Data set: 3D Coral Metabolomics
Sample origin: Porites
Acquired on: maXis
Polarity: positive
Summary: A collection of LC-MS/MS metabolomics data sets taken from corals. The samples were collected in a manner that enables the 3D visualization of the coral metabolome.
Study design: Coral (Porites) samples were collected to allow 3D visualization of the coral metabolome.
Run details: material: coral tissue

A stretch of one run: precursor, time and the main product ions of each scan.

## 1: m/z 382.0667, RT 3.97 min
<peaks>
[114.090, 110]
[123.066, 114]
[138.052, 130]
[145.959, 107]
[155.078, 103]
[173.072, 123]
[176.917, 105]
[195.955, 126]
[221.949, 1000]
[222.946, 199]
[223.893, 130]
[223.947, 912]
[224.949, 126]
[225.894, 103]
</peaks>

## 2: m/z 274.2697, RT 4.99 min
<peaks>
[47.064, 91]
[88.063, 91]
[97.054, 96]
[98.087, 98]
[102.077, 95]
[106.021, 94]
[106.075, 160]
[143.068, 92]
[174.081, 90]
[212.234, 137]
[213.235, 92]
[230.240, 137]
[256.258, 360]
[274.271, 1000]
</peaks>

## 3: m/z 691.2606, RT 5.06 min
<peaks>
[84.030, 147]
[129.048, 139]
[173.065, 122]
[267.156, 127]
[296.874, 135]
[322.979, 153]
[341.082, 135]
[355.176, 135]
[406.226, 127]
[614.233, 194]
[660.244, 206]
[661.234, 169]
[673.250, 163]
[691.257, 1000]
</peaks>

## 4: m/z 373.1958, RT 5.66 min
<peaks>
[95.075, 167]
[107.071, 129]
[113.049, 171]
[123.101, 133]
[129.063, 143]
[139.066, 124]
[140.026, 150]
[141.056, 156]
[145.091, 137]
[165.108, 143]
[172.117, 133]
[241.105, 139]
[268.259, 1000]
[269.262, 377]
</peaks>

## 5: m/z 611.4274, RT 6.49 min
<peaks>
[215.123, 142]
[267.107, 210]
[276.186, 112]
[302.860, 135]
[311.269, 122]
[317.203, 1000]
[318.204, 189]
[319.214, 114]
[338.116, 116]
[365.207, 118]
[371.234, 140]
[378.238, 155]
[418.216, 131]
[609.134, 129]
</peaks>

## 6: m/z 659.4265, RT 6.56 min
<peaks>
[104.091, 39]
[108.039, 49]
[170.101, 43]
[321.196, 42]
[337.090, 43]
[338.104, 56]
[341.205, 1000]
[342.207, 239]
[343.189, 102]
[366.202, 40]
[375.180, 45]
[412.068, 46]
[431.120, 48]
[589.015, 40]
</peaks>

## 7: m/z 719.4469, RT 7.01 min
<peaks>
[289.999, 132]
[291.996, 138]
[319.228, 161]
[345.964, 144]
[346.762, 130]
[352.903, 154]
[369.242, 281]
[371.214, 1000]
[372.219, 394]
[373.222, 171]
[396.975, 140]
[480.703, 132]
[487.219, 130]
[538.607, 134]
</peaks>

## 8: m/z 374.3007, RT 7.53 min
<peaks>
[80.933, 125]
[105.053, 128]
[109.051, 117]
[113.954, 121]
[123.067, 357]
[131.074, 141]
[139.042, 149]
[153.050, 167]
[165.116, 147]
[179.133, 1000]
[180.139, 147]
[271.095, 119]
[321.250, 156]
[374.299, 167]
</peaks>

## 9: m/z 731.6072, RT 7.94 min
<peaks>
[140.896, 143]
[184.065, 1000]
[184.166, 115]
[198.858, 121]
[221.083, 115]
[307.813, 126]
[352.913, 163]
[356.907, 128]
[357.867, 266]
[358.898, 179]
[359.864, 291]
[360.825, 152]
[362.828, 172]
[549.835, 165]
</peaks>

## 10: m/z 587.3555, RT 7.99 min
<peaks>
[110.995, 209]
[118.892, 59]
[124.069, 52]
[133.074, 74]
[199.082, 82]
[305.167, 1000]
[306.172, 328]
[322.997, 52]
[323.172, 63]
[399.193, 65]
[447.376, 64]
[543.370, 64]
[582.545, 70]
[587.356, 626]
</peaks>

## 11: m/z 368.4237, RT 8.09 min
<peaks>
[105.059, 148]
[162.062, 128]
[213.113, 114]
[237.121, 98]
[250.121, 137]
[256.099, 169]
[260.829, 130]
[266.994, 134]
[277.215, 102]
[285.138, 96]
[286.193, 91]
[324.322, 137]
[366.105, 66]
[368.424, 1000]
</peaks>

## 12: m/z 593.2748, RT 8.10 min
<peaks>
[154.040, 128]
[223.130, 142]
[255.215, 137]
[279.151, 126]
[373.267, 156]
[390.707, 142]
[447.217, 194]
[447.360, 153]
[451.219, 119]
[530.219, 124]
[534.261, 119]
[590.239, 215]
[591.368, 144]
[593.276, 1000]
</peaks>
